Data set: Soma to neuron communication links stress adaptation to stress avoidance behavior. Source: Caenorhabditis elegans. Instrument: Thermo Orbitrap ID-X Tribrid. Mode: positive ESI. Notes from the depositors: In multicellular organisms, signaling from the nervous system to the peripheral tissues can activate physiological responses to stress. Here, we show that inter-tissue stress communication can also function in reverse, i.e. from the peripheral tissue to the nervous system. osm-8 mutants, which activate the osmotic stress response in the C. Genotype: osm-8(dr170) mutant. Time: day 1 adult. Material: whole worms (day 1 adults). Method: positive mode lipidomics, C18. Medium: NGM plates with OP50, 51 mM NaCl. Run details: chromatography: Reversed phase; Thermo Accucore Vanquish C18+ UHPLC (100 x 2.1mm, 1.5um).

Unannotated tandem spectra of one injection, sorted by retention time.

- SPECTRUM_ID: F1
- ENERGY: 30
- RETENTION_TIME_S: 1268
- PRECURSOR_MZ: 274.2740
m/e  Intensity
79.8754  134
219.3237  137
250.9286  129
274.2726  1000

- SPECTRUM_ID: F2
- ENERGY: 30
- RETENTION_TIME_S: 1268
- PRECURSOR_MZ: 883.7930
m/e  Intensity
105.8437  1000

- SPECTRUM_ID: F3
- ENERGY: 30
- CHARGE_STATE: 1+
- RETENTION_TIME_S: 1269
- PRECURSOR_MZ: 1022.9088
m/e  Intensity
352.8682  929
435.0680  1000
458.2861  917
479.5022  861
880.9493  997

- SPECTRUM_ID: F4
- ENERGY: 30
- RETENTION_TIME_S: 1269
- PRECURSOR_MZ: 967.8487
m/e  Intensity
223.0430  715
348.9327  854
580.8347  779
646.5820  1000

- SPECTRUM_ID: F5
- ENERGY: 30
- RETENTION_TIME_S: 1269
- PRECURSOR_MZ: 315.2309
m/e  Intensity
59.2566  187
84.5844  212
88.1118  1000
133.2276  203
224.2666  261
238.1230  199

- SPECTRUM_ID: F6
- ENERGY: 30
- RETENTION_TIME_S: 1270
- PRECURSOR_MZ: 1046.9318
m/e  Intensity
182.1263  946
294.8881  821
584.6011  1000
938.0704  922

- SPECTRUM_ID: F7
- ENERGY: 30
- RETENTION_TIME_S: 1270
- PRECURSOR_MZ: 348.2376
m/e  Intensity
62.9767  440
88.1119  1000
102.1274  714
115.9749  493
321.6524  411

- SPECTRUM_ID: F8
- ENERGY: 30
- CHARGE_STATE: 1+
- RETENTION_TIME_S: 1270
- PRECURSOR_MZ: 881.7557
m/e  Intensity
95.0851  51
97.9735  61
204.1358  30
383.6811  42
563.5068  34
577.5132  42
591.5315  45
599.5003  63
613.5164  42
881.7531  1000

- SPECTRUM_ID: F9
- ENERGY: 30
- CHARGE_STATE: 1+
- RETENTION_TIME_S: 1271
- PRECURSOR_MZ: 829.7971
m/e  Intensity
295.5684  150
523.4718  246
570.5458  1000
802.0583  159

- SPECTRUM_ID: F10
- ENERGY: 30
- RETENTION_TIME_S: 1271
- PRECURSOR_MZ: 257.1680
m/e  Intensity
153.8321  98
238.0766  142
257.1675  1000

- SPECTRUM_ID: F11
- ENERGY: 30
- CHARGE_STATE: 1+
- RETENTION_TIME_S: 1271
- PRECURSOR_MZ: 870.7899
m/e  Intensity
121.1016  625
135.1175  583
325.2730  477
489.1420  456
603.5364  1000
700.6125  441

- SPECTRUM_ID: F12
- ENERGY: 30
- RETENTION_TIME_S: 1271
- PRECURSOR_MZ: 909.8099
m/e  Intensity
102.1276  1000
121.1012  334
266.9184  313
312.6730  391
624.4997  346
